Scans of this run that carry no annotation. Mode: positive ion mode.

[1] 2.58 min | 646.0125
[
644.0084 (999)
622.0378 (136)
378.9558 (105)
646.0109 (105)
281.0282 (92)
448.0045 (79)
347.8971 (76)
430.9123 (76)
341.2491 (72)
354.9896 (72)
242.0028 (70)
351.4064 (69)
388.2484 (69)
644.0869 (68)
]

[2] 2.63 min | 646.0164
[
644.0047 (999)
622.0145 (144)
622.0592 (141)
424.8809 (135)
377.9376 (134)
405.3618 (125)
326.9659 (116)
429.3105 (116)
505.9877 (113)
526.7584 (113)
377.0055 (111)
442.6708 (107)
179.9482 (106)
322.4008 (100)
]

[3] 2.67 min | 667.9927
[
622.0264 (999)
623.0358 (209)
539.9891 (173)
621.8804 (101)
601.6739 (91)
245.9691 (88)
402.9491 (79)
506.3727 (77)
319.1962 (72)
478.0067 (72)
519.8383 (71)
411.8346 (67)
188.0111 (66)
253.0202 (66)
]

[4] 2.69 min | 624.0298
[
622.0281 (999)
540.0044 (134)
477.9878 (47)
558.0142 (42)
393.9677 (33)
475.9927 (30)
]

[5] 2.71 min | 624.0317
[
622.0287 (999)
540.0046 (129)
477.9877 (56)
558.0168 (42)
393.9702 (33)
]

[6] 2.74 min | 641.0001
[
602.0222 (999)
603.0259 (482)
323.3880 (326)
376.4069 (326)
147.9613 (311)
555.6141 (311)
483.4970 (296)
540.0155 (296)
383.7439 (291)
153.9815 (286)
264.9178 (286)
622.0034 (281)
264.9923 (276)
445.3924 (271)
]

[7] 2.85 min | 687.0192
[
622.0236 (999)
623.0258 (598)
540.0013 (485)
602.0241 (378)
624.0267 (289)
366.9984 (268)
582.0181 (173)
307.9962 (163)
460.8247 (134)
273.9698 (132)
377.0074 (130)
404.9811 (126)
426.9344 (122)
543.0151 (120)
]

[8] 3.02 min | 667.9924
[
622.0240 (999)
623.0270 (189)
602.0342 (128)
540.0090 (120)
484.8853 (111)
202.9421 (105)
352.8928 (104)
397.7209 (102)
478.0087 (97)
459.4503 (96)
507.2198 (93)
575.3151 (93)
356.2769 (91)
361.8772 (91)
]

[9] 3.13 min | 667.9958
[
622.0277 (999)
623.0272 (231)
539.9973 (126)
291.9439 (93)
564.4164 (76)
471.9091 (73)
269.9363 (69)
285.0157 (66)
125.9929 (64)
421.3848 (64)
656.0771 (64)
229.9852 (62)
338.3014 (61)
413.9808 (61)
]

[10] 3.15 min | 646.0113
[
644.0075 (999)
282.1268 (141)
406.9502 (140)
271.0525 (120)
283.9751 (107)
367.0367 (107)
107.9679 (105)
490.9253 (105)
413.3628 (102)
511.7253 (102)
245.0401 (97)
110.0729 (96)
622.0541 (96)
644.1188 (96)
]

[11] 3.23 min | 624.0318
[
622.0281 (999)
540.0049 (112)
477.9896 (41)
558.0148 (34)
]

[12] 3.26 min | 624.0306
[
622.0284 (999)
540.0037 (107)
477.9871 (43)
558.0131 (41)
]

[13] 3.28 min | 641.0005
[
602.0155 (999)
622.0127 (480)
603.0479 (411)
522.0029 (402)
318.9829 (311)
520.9961 (307)
398.3719 (303)
294.9863 (294)
582.0139 (294)
458.9768 (290)
637.9724 (290)
257.0121 (281)
373.9781 (277)
524.0031 (264)
]

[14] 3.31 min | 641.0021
[
602.0198 (999)
603.0377 (272)
366.9338 (266)
622.0364 (248)
586.1058 (200)
519.9927 (197)
298.0845 (188)
319.9470 (188)
517.9913 (188)
419.1082 (185)
158.9529 (182)
385.2307 (182)
637.9776 (182)
123.9970 (176)
]

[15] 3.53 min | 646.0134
[
644.0034 (999)
496.4573 (139)
430.4702 (115)
528.5460 (115)
538.1475 (107)
285.9640 (97)
474.0993 (97)
358.0370 (94)
279.0066 (91)
569.9714 (91)
551.9375 (86)
270.9116 (85)
492.6024 (85)
509.9755 (85)
]

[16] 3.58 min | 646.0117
[
644.0057 (999)
622.0274 (119)
632.8927 (119)
599.9476 (116)
355.8489 (107)
300.9608 (104)
214.9872 (102)
283.9652 (99)
421.9572 (99)
426.9431 (99)
385.9265 (98)
177.0660 (96)
264.9114 (96)
425.4557 (96)
]

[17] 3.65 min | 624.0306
[
622.0282 (999)
540.0041 (130)
558.0153 (49)
477.9871 (47)
393.9695 (39)
455.9848 (32)
475.9927 (32)
]

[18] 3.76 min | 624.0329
[
622.0289 (999)
540.0050 (114)
558.0143 (36)
477.9868 (35)
]

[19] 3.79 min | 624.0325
[
622.0282 (999)
540.0051 (105)
477.9877 (45)
558.0159 (36)
475.9898 (32)
624.0333 (30)
]

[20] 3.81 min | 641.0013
[
602.0340 (999)
603.0170 (538)
435.8717 (425)
351.7983 (420)
360.8633 (369)
471.5505 (364)
319.9970 (353)
540.0170 (353)
286.9915 (348)
257.9192 (343)
327.0021 (343)
373.9540 (343)
481.5692 (333)
637.9545 (333)
]

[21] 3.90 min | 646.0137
[
644.0137 (999)
602.0160 (162)
402.9852 (146)
481.5778 (135)
478.9652 (131)
503.9843 (129)
274.9294 (128)
270.0213 (124)
346.9066 (124)
425.9401 (124)
570.6230 (124)
344.1948 (122)
321.2192 (120)
293.9755 (111)
]

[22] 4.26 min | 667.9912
[
622.0269 (999)
623.0354 (185)
572.0640 (102)
426.8853 (101)
440.6838 (101)
455.9886 (100)
325.9699 (93)
246.9880 (90)
319.0079 (90)
300.9675 (88)
412.9623 (88)
443.9234 (88)
337.2005 (87)
449.9400 (87)
]

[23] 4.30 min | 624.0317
[
622.0280 (999)
540.0043 (112)
477.9873 (45)
558.0117 (39)
475.9932 (31)
]

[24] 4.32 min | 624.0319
[
622.0280 (999)
540.0042 (119)
477.9879 (59)
558.0154 (51)
624.0318 (31)
475.9924 (31)
]

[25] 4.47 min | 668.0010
[
622.0263 (999)
352.9339 (113)
623.0302 (105)
524.5684 (97)
455.9918 (96)
435.9090 (95)
537.9629 (95)
254.1645 (93)
281.8629 (92)
606.2474 (91)
393.9435 (89)
451.4654 (89)
168.9203 (88)
188.0822 (85)
]

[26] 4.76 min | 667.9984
[
622.0262 (999)
623.0355 (321)
624.0239 (190)
540.0004 (186)
406.8379 (143)
456.0058 (143)
541.8290 (141)
410.8944 (139)
519.9249 (139)
120.0859 (131)
198.1205 (125)
421.3359 (123)
425.0001 (123)
313.0571 (121)
]

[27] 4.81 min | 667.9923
[
622.0243 (999)
623.0367 (250)
517.9904 (160)
366.4041 (131)
433.9913 (131)
254.1105 (122)
479.6623 (122)
488.4546 (119)
499.0103 (119)
503.2383 (114)
530.7629 (114)
249.0001 (112)
310.8881 (112)
540.3612 (112)
]

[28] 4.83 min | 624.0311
[
622.0285 (999)
540.0044 (115)
477.9896 (48)
558.0154 (35)
]

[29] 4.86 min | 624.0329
[
622.0286 (999)
540.0051 (123)
477.9899 (61)
558.0156 (43)
455.9862 (32)
475.9932 (32)
]

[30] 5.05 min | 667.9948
[
622.0276 (999)
623.0400 (221)
423.7296 (124)
509.8864 (121)
257.9865 (116)
540.0103 (116)
475.8610 (114)
552.3685 (113)
591.8785 (110)
624.0339 (108)
529.1509 (106)
338.9684 (105)
177.0953 (103)
437.9605 (103)
]

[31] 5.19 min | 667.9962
[
622.0224 (999)
623.0230 (169)
624.0170 (148)
479.4190 (138)
374.9108 (136)
291.0996 (132)
367.0603 (124)
392.1133 (124)
582.8254 (118)
169.0603 (117)
461.5309 (117)
430.9583 (115)
153.1014 (113)
213.0774 (109)
]

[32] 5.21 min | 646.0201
[
644.0072 (999)
646.0242 (208)
318.0492 (125)
527.8060 (122)
342.8450 (117)
378.9328 (115)
279.0168 (113)
434.1908 (113)
453.9642 (113)
473.2162 (112)
551.5314 (112)
570.8704 (108)
325.8517 (107)
414.8087 (107)
]

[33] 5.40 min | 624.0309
[
622.0289 (999)
540.0049 (122)
477.9886 (57)
558.0134 (40)
393.9701 (31)
455.9871 (31)
]

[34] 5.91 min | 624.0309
[
622.0287 (999)
540.0052 (140)
558.0162 (48)
477.9872 (46)
455.9860 (33)
]

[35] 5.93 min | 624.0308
[
622.0289 (999)
540.0043 (125)
477.9868 (49)
558.0140 (40)
475.9916 (32)
393.9701 (31)
455.9855 (30)
]

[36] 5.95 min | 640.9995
[
602.0100 (999)
435.3694 (719)
442.6711 (627)
418.2291 (611)
155.0975 (603)
386.4352 (561)
392.9648 (553)
449.3033 (545)
112.0804 (537)
167.0993 (528)
300.0053 (528)
410.4188 (528)
505.8944 (528)
232.9285 (503)
]

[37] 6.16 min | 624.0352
[
622.0288 (999)
540.0050 (136)
477.9887 (53)
558.0143 (51)
475.9947 (34)
]

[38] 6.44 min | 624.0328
[
622.0285 (999)
540.0065 (125)
477.9883 (49)
558.0168 (46)
393.9697 (36)
624.0336 (31)
]

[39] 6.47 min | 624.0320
[
622.0280 (999)
540.0046 (121)
477.9875 (49)
558.0145 (38)
]

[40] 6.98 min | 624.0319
[
622.0289 (999)
540.0053 (129)
477.9891 (48)
558.0148 (41)
455.9861 (30)
]

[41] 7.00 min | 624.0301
[
622.0288 (999)
540.0055 (114)
477.9888 (46)
558.0156 (43)
475.9924 (33)
]

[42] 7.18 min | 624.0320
[
622.0289 (999)
540.0050 (134)
477.9868 (55)
558.0148 (46)
455.9855 (37)
475.9939 (37)
393.9696 (32)
]

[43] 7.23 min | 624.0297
[
622.0286 (999)
540.0056 (133)
477.9885 (52)
558.0160 (50)
393.9709 (34)
]

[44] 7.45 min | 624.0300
[
622.0290 (999)
540.0050 (119)
477.9889 (64)
558.0133 (49)
475.9939 (47)
393.9693 (34)
]

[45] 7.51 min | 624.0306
[
622.0294 (999)
540.0037 (108)
558.0148 (50)
477.9885 (44)
393.9697 (32)
475.9953 (31)
]

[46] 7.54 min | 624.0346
[
622.0288 (999)
540.0058 (112)
477.9868 (47)
558.0144 (43)
475.9941 (40)
455.9856 (33)
393.9673 (31)
]

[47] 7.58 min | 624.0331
[
622.0294 (999)
540.0058 (116)
477.9892 (55)
558.0170 (44)
475.9928 (34)
624.0351 (33)
393.9694 (31)
]

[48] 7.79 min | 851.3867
[
437.1943 (999)
438.1922 (178)
622.0248 (113)
439.2100 (104)
160.0944 (91)
737.4339 (81)
539.7609 (79)
250.1735 (75)
129.1000 (74)
183.1451 (73)
547.2591 (71)
451.7373 (69)
770.1346 (69)
564.5170 (67)
]

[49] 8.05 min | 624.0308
[
622.0286 (999)
540.0048 (130)
477.9879 (60)
558.0158 (50)
393.9691 (36)
475.9918 (35)
]

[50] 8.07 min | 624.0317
[
622.0291 (999)
540.0051 (122)
477.9885 (37)
558.0161 (36)
393.9699 (31)
]

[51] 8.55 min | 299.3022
[
282.2800 (999)
283.2834 (289)
186.9227 (155)
141.9880 (82)
146.9346 (78)
211.9316 (78)
180.9005 (73)
165.9233 (72)
183.9811 (70)
295.1992 (65)
134.9950 (64)
233.2449 (63)
243.1658 (63)
50.9238 (62)
]

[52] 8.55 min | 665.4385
[
665.4440 (999)
622.0269 (507)
623.0279 (138)
477.9844 (81)
556.9580 (74)
298.8900 (67)
421.9254 (67)
217.1408 (66)
610.9968 (66)
334.1458 (65)
518.3209 (64)
235.9946 (63)
455.9388 (61)
129.1040 (59)
]

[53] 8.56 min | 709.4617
[
709.4641 (999)
222.0986 (152)
706.3524 (149)
383.9164 (134)
420.8509 (132)
620.1316 (130)
218.0891 (127)
448.4775 (123)
477.8521 (123)
331.1222 (121)
136.0726 (120)
191.0860 (120)
377.4318 (118)
329.2019 (116)
]

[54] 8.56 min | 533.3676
[
533.3612 (999)
461.1852 (112)
276.9832 (103)
350.0655 (78)
376.0488 (77)
257.9709 (76)
444.4573 (75)
184.9731 (74)
374.7686 (73)
332.9935 (72)
324.8937 (65)
221.9177 (64)
385.0911 (64)
451.5088 (64)
]

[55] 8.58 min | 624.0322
[
622.0287 (999)
540.0051 (128)
477.9895 (56)
558.0145 (48)
]

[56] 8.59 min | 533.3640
[
533.3671 (999)
206.9747 (121)
341.8698 (119)
400.9513 (114)
385.0208 (111)
387.8769 (111)
130.9992 (108)
361.8744 (106)
133.0871 (105)
384.7866 (103)
393.9958 (103)
463.4789 (100)
282.9606 (93)
361.0117 (93)
]

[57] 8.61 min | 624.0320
[
622.0287 (999)
540.0063 (120)
477.9878 (67)
558.0166 (44)
455.9873 (38)
393.9696 (33)
475.9938 (33)
]

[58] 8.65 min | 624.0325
[
622.0283 (999)
540.0048 (137)
477.9880 (49)
558.0159 (46)
393.9711 (36)
624.0333 (32)
]

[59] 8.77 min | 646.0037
[
644.0179 (999)
421.8519 (185)
260.8977 (182)
388.0455 (178)
215.9605 (171)
102.0544 (154)
397.0320 (154)
487.8448 (154)
622.0280 (152)
363.8040 (150)
417.7782 (150)
193.9967 (147)
493.8282 (145)
213.1602 (143)
]

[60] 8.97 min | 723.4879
[
723.4841 (999)
264.9344 (114)
487.3918 (111)
110.0711 (102)
622.0037 (101)
721.9454 (98)
200.0472 (96)
230.0581 (96)
425.0090 (96)
273.0063 (93)
379.4215 (93)
426.7340 (92)
553.5248 (92)
188.1180 (91)
]

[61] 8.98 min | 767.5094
[
767.5135 (999)
622.0341 (252)
592.9445 (161)
232.1305 (154)
298.9654 (138)
278.1501 (136)
352.9084 (136)
454.2318 (136)
429.1548 (135)
605.0681 (135)
525.6365 (133)
558.5463 (133)
131.0925 (127)
409.2145 (123)
]

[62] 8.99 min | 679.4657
[
679.4581 (999)
622.0297 (436)
483.4366 (81)
317.0494 (74)
420.3486 (71)
587.0421 (69)
623.0455 (69)
122.0767 (68)
613.5226 (68)
623.0081 (68)
73.9220 (67)
322.9557 (67)
293.9727 (66)
231.1098 (64)
]

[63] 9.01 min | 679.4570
[
679.4581 (999)
622.0271 (341)
581.3757 (80)
389.8862 (74)
327.9464 (71)
485.5308 (69)
350.8291 (65)
507.4576 (64)
410.7944 (63)
553.1880 (63)
340.8768 (61)
383.4719 (61)
380.0849 (60)
371.2298 (59)
]

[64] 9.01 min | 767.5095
[
767.5081 (999)
638.0312 (197)
440.1962 (183)
610.6129 (183)
685.1413 (181)
524.5104 (176)
398.4365 (174)
518.2755 (162)
120.0796 (155)
488.9794 (155)
553.9421 (155)
504.5083 (150)
583.1573 (150)
745.4291 (150)
]

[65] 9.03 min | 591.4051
[
591.4034 (999)
288.9543 (82)
369.9909 (57)
140.9417 (54)
219.8000 (50)
301.2963 (49)
322.1552 (49)
397.4400 (49)
213.9558 (47)
485.4562 (45)
467.8980 (44)
384.9582 (44)
469.9452 (44)
395.4785 (43)
]

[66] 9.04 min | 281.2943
[
281.2936 (999)
169.0294 (111)
196.0004 (111)
141.9571 (109)
109.1086 (108)
174.9646 (108)
130.9998 (106)
141.0504 (106)
203.0479 (106)
188.8832 (104)
277.0924 (103)
162.0495 (99)
197.9865 (99)
193.9578 (98)
]

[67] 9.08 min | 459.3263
[
459.3277 (999)
193.9578 (41)
286.0219 (40)
137.0235 (38)
201.9349 (38)
306.8455 (38)
369.8875 (37)
400.3456 (37)
321.0558 (37)
350.9596 (37)
351.7912 (36)
260.9297 (36)
258.1051 (35)
346.8740 (35)
]

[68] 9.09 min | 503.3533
[
503.3530 (999)
460.1648 (91)
408.9973 (85)
389.3479 (73)
355.2191 (69)
400.3974 (67)
188.9953 (66)
256.9521 (65)
394.0549 (65)
447.3528 (65)
372.9483 (64)
300.8681 (63)
325.9060 (63)
203.9564 (62)
]

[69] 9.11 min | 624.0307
[
622.0286 (999)
540.0051 (137)
477.9875 (52)
558.0135 (49)
393.9701 (43)
475.9949 (38)
455.9865 (36)
624.0353 (30)
]

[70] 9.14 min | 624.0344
[
622.0293 (999)
540.0045 (108)
477.9891 (38)
558.0163 (37)
393.9690 (31)
]

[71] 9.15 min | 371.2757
[
371.2772 (999)
271.9288 (129)
324.8076 (114)
297.9341 (110)
336.9602 (108)
355.9570 (106)
229.9194 (102)
201.0055 (101)
166.9606 (97)
124.9032 (93)
141.1591 (93)
270.9755 (89)
313.9384 (89)
268.9536 (88)
]

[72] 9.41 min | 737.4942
[
737.5029 (999)
644.0154 (486)
622.0337 (143)
270.9876 (114)
389.9490 (112)
479.0491 (111)
666.8994 (106)
530.3516 (105)
318.9696 (102)
578.8447 (100)
531.1678 (99)
368.9160 (98)
449.2912 (98)
576.5964 (98)
]

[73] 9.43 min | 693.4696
[
693.4736 (999)
602.0275 (135)
505.9220 (78)
315.9378 (74)
540.8346 (71)
386.8505 (70)
450.4567 (67)
524.3373 (67)
512.9655 (65)
253.0938 (64)
325.8918 (63)
459.9038 (62)
343.9003 (61)
637.9157 (60)
]

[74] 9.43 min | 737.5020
[
737.5006 (999)
644.0062 (317)
622.0321 (183)
339.9589 (126)
323.1991 (122)
653.0695 (115)
453.8462 (113)
492.5198 (113)
605.4651 (113)
323.9724 (110)
454.2575 (107)
571.9512 (107)
439.2781 (105)
459.9209 (103)
]

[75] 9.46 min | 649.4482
[
649.4482 (999)
299.9368 (66)
360.9624 (56)
564.9995 (53)
283.9859 (52)
539.1880 (52)
174.1310 (49)
384.4195 (49)
184.9623 (49)
212.0040 (49)
335.3947 (49)
436.9286 (49)
123.0551 (48)
457.0103 (47)
]

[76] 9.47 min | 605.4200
[
605.4205 (999)
522.0338 (86)
442.9355 (79)
197.0048 (76)
419.1378 (76)
198.9763 (73)
237.8509 (69)
238.9602 (66)
342.4111 (66)
519.4042 (66)
573.9281 (66)
307.9027 (65)
397.3766 (65)
240.9518 (64)
]

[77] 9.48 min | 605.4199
[
605.4210 (999)
507.7948 (50)
567.0923 (49)
396.8768 (44)
321.8266 (43)
441.7007 (43)
420.4222 (42)
374.3256 (42)
540.8160 (41)
333.2186 (40)
357.1009 (40)
345.9332 (39)
432.8281 (39)
503.1904 (39)
]

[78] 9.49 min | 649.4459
[
649.4460 (999)
379.9142 (151)
211.1500 (144)
385.4503 (139)
430.5125 (129)
383.9553 (128)
104.0563 (122)
429.4643 (120)
453.9521 (117)
555.1463 (117)
254.0019 (115)
270.1858 (115)
418.6612 (113)
283.9926 (111)
]

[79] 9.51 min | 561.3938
[
561.3942 (999)
319.9549 (63)
422.9233 (61)
331.2126 (60)
285.9984 (58)
458.9482 (57)
345.9369 (57)
325.0157 (56)
433.5033 (56)
324.8721 (52)
358.9763 (52)
402.9103 (52)
517.0891 (51)
273.9409 (50)
]

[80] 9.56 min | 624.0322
[
622.0290 (999)
540.0053 (133)
477.9886 (59)
558.0151 (57)
475.9944 (39)
393.9681 (34)
624.0317 (32)
455.9886 (30)
]

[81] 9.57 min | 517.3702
[
517.3674 (999)
204.9496 (107)
349.8904 (87)
335.9052 (81)
357.3980 (81)
289.0017 (80)
387.6612 (80)
412.1670 (80)
322.0373 (78)
331.8976 (78)
276.9867 (75)
153.0301 (74)
308.9688 (73)
264.8730 (72)
]

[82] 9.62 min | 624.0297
[
622.0291 (999)
540.0049 (131)
477.9893 (65)
558.0145 (61)
393.9689 (35)
475.9927 (34)
455.9874 (31)
]

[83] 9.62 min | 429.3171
[
429.3141 (999)
260.8880 (102)
233.0260 (86)
240.9673 (81)
277.9678 (79)
351.0305 (79)
279.9722 (69)
94.9835 (68)
215.9137 (66)
313.0966 (66)
168.8975 (65)
270.9451 (65)
282.9271 (65)
337.3914 (65)
]

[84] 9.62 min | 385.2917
[
385.2902 (999)
272.8912 (121)
268.9928 (117)
314.2315 (114)
268.9243 (112)
148.0029 (102)
212.9527 (102)
210.9853 (99)
304.0560 (98)
341.3658 (98)
230.9040 (96)
144.0898 (90)
181.9781 (90)
232.9242 (90)
]

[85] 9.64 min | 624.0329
[
622.0282 (999)
540.0048 (156)
477.9904 (60)
558.0162 (53)
393.9700 (38)
475.9919 (32)
]

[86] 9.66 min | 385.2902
[
385.2923 (999)
383.1896 (160)
312.9134 (141)
243.9546 (134)
154.0955 (130)
359.2516 (126)
246.9138 (125)
193.9966 (119)
165.9104 (118)
289.0051 (118)
236.9585 (112)
194.9847 (110)
283.1313 (110)
301.0013 (107)
]

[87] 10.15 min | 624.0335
[
622.0295 (999)
540.0048 (113)
477.9887 (52)
558.0157 (46)
]

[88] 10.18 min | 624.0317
[
622.0286 (999)
540.0050 (123)
477.9861 (48)
558.0154 (47)
624.0316 (39)
393.9688 (33)
475.9942 (32)
]

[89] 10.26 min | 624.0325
[
622.0292 (999)
540.0057 (136)
477.9889 (70)
558.0180 (47)
475.9946 (32)
]

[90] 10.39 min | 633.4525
[
633.4517 (999)
383.8698 (134)
525.7968 (129)
473.3080 (118)
351.9821 (116)
270.9845 (112)
305.9260 (112)
436.1388 (111)
441.9954 (111)
423.9679 (109)
295.0078 (107)
411.8965 (101)
341.9876 (99)
433.3129 (99)
]

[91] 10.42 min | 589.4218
[
589.4261 (999)
430.9103 (117)
514.1430 (98)
416.0353 (83)
383.9283 (77)
405.3311 (77)
324.9298 (73)
423.9312 (73)
467.4294 (73)
324.9047 (71)
362.0260 (71)
409.3717 (70)
535.4840 (70)
400.9754 (69)
]

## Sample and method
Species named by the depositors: Mus musculus
Mass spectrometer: maXis
Preparation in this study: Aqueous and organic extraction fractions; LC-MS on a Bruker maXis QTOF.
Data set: Mouse dataset
